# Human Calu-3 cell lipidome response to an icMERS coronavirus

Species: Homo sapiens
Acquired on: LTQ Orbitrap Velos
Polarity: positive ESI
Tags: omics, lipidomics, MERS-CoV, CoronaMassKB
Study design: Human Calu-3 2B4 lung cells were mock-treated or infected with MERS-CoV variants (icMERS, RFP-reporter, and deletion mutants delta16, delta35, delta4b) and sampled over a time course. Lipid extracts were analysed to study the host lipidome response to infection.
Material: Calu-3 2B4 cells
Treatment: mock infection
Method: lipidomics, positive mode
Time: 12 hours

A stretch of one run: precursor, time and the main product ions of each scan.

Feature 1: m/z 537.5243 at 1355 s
(520.245, 7)
(519.380, 6)
(270.223, 57)
(269.231, 100)
(268.244, 53)

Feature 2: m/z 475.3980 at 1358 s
(460.375, 25)
(457.400, 5)
(403.379, 11)
(364.242, 10)
(363.251, 100)
(321.265, 31)
(209.059, 6)

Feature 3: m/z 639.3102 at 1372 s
(639.313, 11)
(583.249, 100)
(582.247, 25)
(527.187, 38)
(526.185, 18)
(471.125, 4)
(395.092, 9)
(394.090, 12)
(393.087, 6)
(338.028, 5)
(337.024, 5)

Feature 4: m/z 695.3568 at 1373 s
(688.519, 18)
(686.733, 96)
(677.751, 94)
(676.695, 28)
(660.564, 19)
(659.562, 43)
(656.627, 100)
(654.448, 22)
(650.707, 11)
(639.213, 13)
(638.446, 44)
(637.383, 46)
(635.568, 13)
(610.378, 23)
(596.700, 20)
(588.328, 13)
(580.651, 14)
(563.672, 12)
(503.467, 15)
(453.513, 19)
(448.459, 12)
(393.212, 14)

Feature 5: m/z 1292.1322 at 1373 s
(1274.759, 16)
(1130.036, 27)
(974.777, 100)
(637.405, 10)
(451.307, 4)

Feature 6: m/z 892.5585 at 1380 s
(637.307, 31)
(581.244, 100)
(525.180, 23)
(393.088, 6)
(256.264, 15)

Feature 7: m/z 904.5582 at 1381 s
(637.306, 8)
(581.243, 100)
(525.180, 51)
(469.118, 9)
(393.087, 27)
(337.024, 17)

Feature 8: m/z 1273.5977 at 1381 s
(637.305, 26)
(581.243, 100)
(525.181, 25)
(393.086, 8)

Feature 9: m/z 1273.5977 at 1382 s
(637.302, 100)
(581.279, 40)
(525.179, 14)

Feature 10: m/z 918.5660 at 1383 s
(639.312, 34)
(638.309, 30)
(637.306, 9)
(583.249, 85)
(582.246, 100)
(581.243, 44)
(527.187, 15)
(526.184, 23)
(525.181, 13)
(394.091, 5)
(393.087, 6)

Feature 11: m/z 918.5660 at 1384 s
(639.319, 100)
(638.404, 97)
(637.459, 32)
(281.219, 5)
(280.205, 5)

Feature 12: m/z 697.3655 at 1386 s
(659.288, 11)
(637.306, 81)
(581.243, 100)
(525.185, 9)

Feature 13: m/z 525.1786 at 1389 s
(469.525, 100)
(468.894, 10)

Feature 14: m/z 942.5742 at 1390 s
(637.306, 31)
(581.243, 100)
(525.180, 22)
(393.087, 7)

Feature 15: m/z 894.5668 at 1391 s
(659.286, 15)
(639.311, 22)
(638.309, 20)
(583.248, 94)
(582.246, 100)
(581.243, 39)
(527.186, 21)
(526.182, 29)
(525.179, 15)
(493.112, 18)
(395.090, 4)
(394.089, 8)
(393.086, 9)
(337.022, 5)
(257.267, 10)
(256.263, 15)

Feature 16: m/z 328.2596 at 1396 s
(311.292, 13)
(310.234, 94)
(309.186, 51)
(274.243, 17)
(273.125, 18)
(268.253, 5)
(267.234, 56)
(256.140, 85)
(255.145, 100)

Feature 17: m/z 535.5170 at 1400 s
(519.266, 5)
(518.586, 5)
(517.569, 9)
(280.196, 100)
(268.210, 33)
(263.266, 9)
(256.292, 13)
(245.173, 4)

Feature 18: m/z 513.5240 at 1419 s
(323.150, 5)
(258.270, 57)
(257.267, 100)
(256.264, 57)
(167.168, 5)

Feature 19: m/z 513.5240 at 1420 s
(258.242, 52)
(257.249, 100)
(256.247, 54)

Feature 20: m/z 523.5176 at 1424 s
(506.360, 21)
(184.073, 100)
(104.107, 39)

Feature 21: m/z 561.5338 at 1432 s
(552.682, 75)
(543.138, 62)
(466.114, 60)
(461.263, 100)
(384.005, 65)
(290.827, 66)
(256.263, 98)
(238.244, 61)
(211.831, 57)
(184.135, 64)
(90.946, 61)

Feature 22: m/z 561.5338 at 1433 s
(544.508, 23)
(543.473, 33)
(529.430, 4)
(503.388, 14)
(502.398, 6)
(501.449, 9)
(473.530, 5)
(461.451, 5)
(434.370, 8)
(433.727, 16)
(306.276, 100)
(305.145, 5)
(294.051, 9)
(289.238, 22)
(271.220, 12)
(256.272, 20)

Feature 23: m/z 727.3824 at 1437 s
(727.384, 28)
(669.332, 100)
(659.282, 5)
(613.270, 35)
(532.839, 4)
(184.074, 6)

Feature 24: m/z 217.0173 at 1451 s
(200.121, 4)
(199.113, 76)
(189.161, 4)
(175.935, 27)
(175.158, 19)
(173.057, 51)
(161.054, 17)
(158.016, 14)
(157.033, 100)
(155.075, 47)
(149.094, 7)
(147.146, 10)
(139.082, 5)
(135.086, 4)
(133.027, 4)
(129.027, 5)
(115.070, 6)
(111.079, 6)

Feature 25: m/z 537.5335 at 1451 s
(478.865, 100)
(453.860, 8)
(435.847, 17)
(419.852, 100)
(416.038, 12)
(374.364, 6)
(368.768, 5)
(360.841, 22)
(355.177, 5)
(322.915, 33)
(304.904, 31)
(300.293, 5)
(300.064, 16)
(299.063, 12)
(282.050, 20)
(281.050, 23)
(269.267, 16)
(257.870, 7)
(256.263, 16)
(254.247, 5)
(222.810, 6)
(149.045, 7)

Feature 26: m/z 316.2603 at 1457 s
(299.260, 100)
(298.362, 75)
(281.267, 18)
(274.273, 10)
(270.295, 63)
(260.207, 23)
(257.113, 14)
(256.105, 40)
(249.007, 11)
(245.015, 13)
(237.157, 15)
(232.223, 12)
(231.142, 11)
(214.109, 23)
(201.157, 19)
(191.136, 11)
(189.174, 13)
(188.106, 20)
(167.126, 10)
(135.066, 16)
(117.081, 15)
(109.106, 10)

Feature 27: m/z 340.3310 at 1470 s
(323.297, 24)
(322.275, 100)
(309.372, 7)
(304.246, 14)
(298.288, 28)
(284.292, 16)
(280.349, 27)
(273.301, 10)
(270.231, 9)
(267.324, 65)
(263.311, 7)
(259.320, 7)
(256.172, 10)
(242.129, 17)
(239.282, 7)
(228.175, 12)
(214.186, 9)
(200.123, 8)
(186.040, 18)
(172.093, 15)
(97.079, 9)
(95.019, 8)

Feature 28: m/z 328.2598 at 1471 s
(310.352, 100)
(282.327, 6)
(267.320, 11)

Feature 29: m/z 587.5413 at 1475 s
(570.420, 33)
(569.340, 51)
(557.095, 6)
(555.672, 8)
(552.445, 9)
(551.459, 11)
(544.874, 7)
(543.589, 8)
(528.598, 9)
(527.530, 17)
(514.345, 6)
(452.352, 5)
(447.189, 27)
(446.341, 37)
(445.149, 5)
(370.335, 6)
(306.248, 100)
(305.236, 5)
(289.317, 16)
(283.197, 6)
(282.250, 54)
(271.282, 14)

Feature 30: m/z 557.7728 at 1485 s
(548.504, 12)
(541.454, 19)
(540.356, 100)
(539.318, 64)
(523.591, 13)
(522.406, 19)
(521.402, 15)
(515.468, 16)
(513.510, 11)
(512.461, 14)
(498.378, 23)
(497.285, 38)
(469.328, 13)
(442.438, 12)
(427.307, 10)
(425.319, 17)
(417.387, 13)
(411.366, 23)
(399.302, 12)
(371.254, 12)
(361.210, 10)
(312.341, 16)

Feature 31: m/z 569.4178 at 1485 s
(517.228, 74)
(498.062, 58)
(439.160, 62)
(359.411, 62)
(340.966, 62)
(314.178, 70)
(301.345, 66)
(288.892, 100)
(237.087, 62)
(182.835, 67)
(145.027, 59)
(111.911, 63)

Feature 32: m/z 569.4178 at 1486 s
(560.148, 4)
(552.487, 13)
(551.431, 32)
(550.775, 7)
(525.282, 7)
(511.329, 8)
(509.351, 14)
(497.324, 7)
(495.365, 5)
(429.419, 6)
(288.244, 100)
(286.230, 9)
(285.309, 8)
(284.286, 4)
(283.231, 6)

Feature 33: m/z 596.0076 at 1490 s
(364.201, 9)
(349.207, 16)
(348.206, 100)
(347.214, 19)
(346.218, 18)
(346.184, 33)
(345.196, 11)
(344.194, 13)
(314.736, 19)
(314.235, 90)
(313.738, 17)
(313.237, 12)
(283.284, 9)
(282.279, 45)
(281.267, 7)
(280.264, 26)
(265.253, 8)
(265.180, 8)
(263.237, 36)
(247.244, 8)
(245.227, 15)
(236.080, 8)

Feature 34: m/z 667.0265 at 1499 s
(650.542, 4)
(649.629, 27)
(648.593, 18)
(631.740, 7)
(623.484, 5)
(621.518, 4)
(607.500, 13)
(593.554, 6)
(543.719, 4)
(537.423, 5)
(526.992, 7)
(526.292, 60)
(386.190, 100)
(385.230, 39)
(384.345, 23)
(383.266, 6)
(345.306, 5)
(327.206, 7)

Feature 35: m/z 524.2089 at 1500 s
(524.215, 21)
(506.360, 7)
(488.241, 22)
(263.237, 4)
(242.945, 100)
(241.944, 10)
(184.073, 51)
(104.107, 18)

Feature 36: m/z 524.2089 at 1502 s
(507.505, 4)
(506.473, 100)
(505.661, 7)
(488.307, 40)
(486.275, 6)
(469.125, 13)
(464.419, 6)
(383.423, 6)
(184.023, 26)

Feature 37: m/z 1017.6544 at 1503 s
(1009.130, 100)
(1000.587, 53)
(999.814, 99)
(975.283, 35)
(960.487, 32)
(957.777, 44)
(951.079, 30)
(941.547, 38)
(933.302, 65)
(930.818, 38)
(843.876, 42)
(807.400, 35)
(771.595, 64)
(757.519, 36)
(736.434, 73)
(613.512, 30)
(593.279, 40)
(583.326, 34)
(575.594, 32)
(460.518, 57)
(421.283, 33)
(417.176, 30)

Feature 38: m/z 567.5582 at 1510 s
(550.347, 13)
(549.394, 30)
(531.580, 4)
(509.438, 11)
(507.514, 9)
(495.522, 16)
(493.401, 4)
(457.193, 8)
(433.949, 5)
(427.959, 7)
(286.283, 19)
(285.263, 76)
(284.267, 100)
(283.244, 63)
(282.273, 25)
(267.241, 5)
(250.834, 4)

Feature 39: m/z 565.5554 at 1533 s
(284.257, 49)
(283.259, 100)
(282.257, 52)

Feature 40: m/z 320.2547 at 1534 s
(304.170, 4)
(303.326, 100)
(302.252, 37)
(292.146, 6)
(285.326, 17)
(278.225, 7)
(264.218, 8)
(263.157, 5)
(250.191, 5)
(236.259, 8)
(224.269, 6)
(219.162, 6)
(198.214, 8)
(193.161, 6)
(191.167, 8)
(170.141, 5)
(163.201, 6)
(151.043, 7)
(135.065, 6)
(94.983, 7)

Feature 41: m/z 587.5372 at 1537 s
(579.859, 10)
(570.525, 45)
(569.482, 87)
(552.421, 12)
(551.559, 10)
(532.463, 23)
(531.386, 100)
(530.648, 16)
(529.550, 26)
(528.547, 13)
(527.495, 29)
(513.405, 11)
(499.400, 16)
(455.383, 12)
(453.172, 11)
(452.341, 20)
(445.715, 11)
(370.166, 11)
(327.129, 11)
(311.387, 10)
(306.279, 43)
(282.315, 13)

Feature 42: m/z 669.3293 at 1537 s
(669.331, 82)
(613.269, 100)
(557.206, 31)
(369.183, 54)
(313.120, 9)
(181.026, 5)

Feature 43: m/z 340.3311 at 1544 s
(323.273, 34)
(322.313, 100)
(312.375, 20)
(309.270, 38)
(304.241, 9)
(298.340, 18)
(295.189, 5)
(294.177, 5)
(287.258, 8)
(280.264, 8)
(270.112, 6)
(269.233, 37)
(265.312, 8)
(256.167, 5)
(248.242, 7)
(242.199, 7)
(228.086, 5)
(200.079, 8)
(186.040, 18)
(172.030, 9)
(109.105, 5)
(102.106, 7)

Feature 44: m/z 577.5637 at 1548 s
(569.128, 15)
(560.537, 19)
(559.492, 34)
(541.584, 5)
(518.560, 6)
(517.458, 20)
(436.693, 13)
(435.730, 6)
(308.359, 6)
(296.238, 100)
(265.197, 6)
(239.279, 5)

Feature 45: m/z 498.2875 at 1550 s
(481.362, 12)
(480.435, 44)
(438.384, 5)
(366.221, 5)
(357.270, 5)
(326.269, 12)
(304.318, 11)
(216.952, 100)

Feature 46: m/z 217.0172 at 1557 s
(199.178, 91)
(189.215, 8)
(188.180, 6)
(176.044, 5)
(175.123, 18)
(173.978, 11)
(173.097, 87)
(161.116, 12)
(159.085, 6)
(157.136, 100)
(155.836, 6)
(155.084, 59)
(147.119, 13)
(135.144, 7)
(133.139, 6)
(129.050, 6)
(119.150, 10)
(115.040, 9)
(111.104, 12)
(107.032, 7)
(105.007, 6)
(103.108, 4)

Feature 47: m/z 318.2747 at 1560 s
(301.196, 80)
(300.259, 98)
(277.159, 16)
(276.061, 19)
(274.098, 21)
(263.132, 19)
(262.257, 22)
(261.167, 25)
(258.215, 17)
(248.032, 13)
(236.220, 39)
(220.135, 12)
(205.025, 12)
(202.169, 16)
(201.203, 19)
(192.125, 11)
(191.095, 29)
(189.191, 12)
(179.062, 15)
(149.954, 16)
(148.960, 100)
(113.093, 17)

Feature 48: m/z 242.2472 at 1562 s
(225.062, 100)
(224.112, 77)
(207.138, 27)
(206.162, 11)
(205.160, 5)
(200.138, 22)
(184.042, 7)
(182.040, 32)
(165.056, 6)
(150.021, 7)
(130.085, 6)
(128.054, 4)
(125.002, 5)
(123.086, 6)
(116.118, 9)
(111.151, 4)
(88.062, 13)

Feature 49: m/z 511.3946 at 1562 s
(511.394, 14)
(185.077, 8)
(184.073, 42)
(125.000, 9)
(105.110, 19)
(104.107, 100)

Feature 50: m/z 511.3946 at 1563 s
(502.957, 16)
(494.498, 100)
(493.425, 53)
(475.435, 5)
(465.505, 6)
(455.417, 5)
(453.310, 10)
(452.253, 5)
(451.300, 13)
(450.409, 6)
(429.390, 7)
(426.259, 14)
(311.264, 9)
(184.082, 5)
(167.907, 4)
(105.097, 10)
(104.083, 10)

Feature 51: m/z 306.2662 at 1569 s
(259.138, 84)
(239.064, 93)
(153.873, 100)

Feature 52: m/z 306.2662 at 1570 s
(289.218, 100)
(288.189, 25)
(271.309, 30)
(250.250, 4)
(191.056, 6)
(178.141, 4)
(177.149, 4)
(176.071, 14)
(175.066, 13)
(166.127, 4)
(165.121, 4)
(151.093, 5)
(149.048, 7)
(135.996, 4)
(135.040, 6)

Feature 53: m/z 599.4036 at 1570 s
(221.181, 34)
(220.178, 100)
(219.174, 94)

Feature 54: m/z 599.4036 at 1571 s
(582.453, 29)
(581.736, 17)
(526.483, 5)
(221.112, 41)
(220.141, 100)
(219.143, 88)

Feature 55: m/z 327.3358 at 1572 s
(318.368, 7)
(310.288, 50)
(299.306, 12)
(285.224, 10)
(281.223, 13)
(271.314, 8)
(269.296, 48)
(267.162, 43)
(255.271, 11)
(253.196, 18)
(250.979, 100)
(249.247, 8)
(239.286, 17)
(235.252, 9)
(221.045, 8)
(217.232, 7)
(197.176, 14)
(195.146, 14)
(174.922, 14)
(137.093, 11)
(133.022, 12)
(95.128, 7)

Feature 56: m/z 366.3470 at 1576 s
(366.344, 31)
(349.332, 56)
(348.329, 100)
(323.180, 5)
(321.359, 5)
(309.219, 5)
(308.384, 15)
(307.319, 10)
(306.322, 9)
(296.245, 11)
(294.265, 5)
(268.300, 5)
(254.289, 10)
(240.276, 7)
(226.204, 4)
(212.231, 9)
(198.184, 4)
(184.129, 5)
(165.161, 4)
(152.176, 5)
(123.103, 8)

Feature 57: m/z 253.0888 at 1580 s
(236.126, 31)
(235.121, 100)
(218.210, 7)
(217.131, 20)
(211.115, 58)
(207.145, 15)
(197.220, 5)
(196.247, 19)
(195.005, 81)
(193.051, 37)
(179.177, 4)
(177.099, 7)
(169.042, 11)
(157.127, 6)
(153.174, 5)
(150.972, 11)
(138.034, 6)
(122.990, 5)
(115.066, 6)
(109.073, 6)
(99.117, 6)
(83.091, 6)

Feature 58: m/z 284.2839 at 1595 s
(267.278, 76)
(266.285, 100)
(249.257, 42)
(248.272, 53)
(247.282, 5)

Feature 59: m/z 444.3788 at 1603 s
(365.304, 10)
(325.306, 9)
(311.295, 100)
(176.993, 49)

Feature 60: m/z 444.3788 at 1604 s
(429.185, 14)
(427.374, 65)
(426.331, 31)
(408.474, 4)
(401.157, 6)
(400.007, 7)
(387.176, 9)
(384.312, 5)
(371.401, 4)
(365.404, 13)
(363.130, 6)
(347.312, 8)
(346.241, 5)
(327.293, 5)
(325.337, 10)
(312.139, 4)
(311.315, 85)
(304.356, 6)
(176.944, 100)

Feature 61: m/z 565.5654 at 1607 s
(549.331, 11)
(548.467, 84)
(547.471, 90)
(543.019, 9)
(529.433, 10)
(527.456, 10)
(523.153, 8)
(507.426, 17)
(506.309, 21)
(505.458, 38)
(504.428, 17)
(503.313, 9)
(491.498, 12)
(480.175, 9)
(393.426, 10)
(371.289, 38)
(296.270, 87)
(284.228, 79)
(283.214, 100)
(282.325, 98)
(270.295, 49)
(223.090, 10)

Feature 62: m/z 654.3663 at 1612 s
(637.449, 100)
(636.456, 14)
(596.562, 5)
(569.208, 5)
(511.500, 4)
(194.966, 5)

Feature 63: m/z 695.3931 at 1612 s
(695.395, 39)
(637.341, 100)
(581.278, 19)
(353.188, 6)
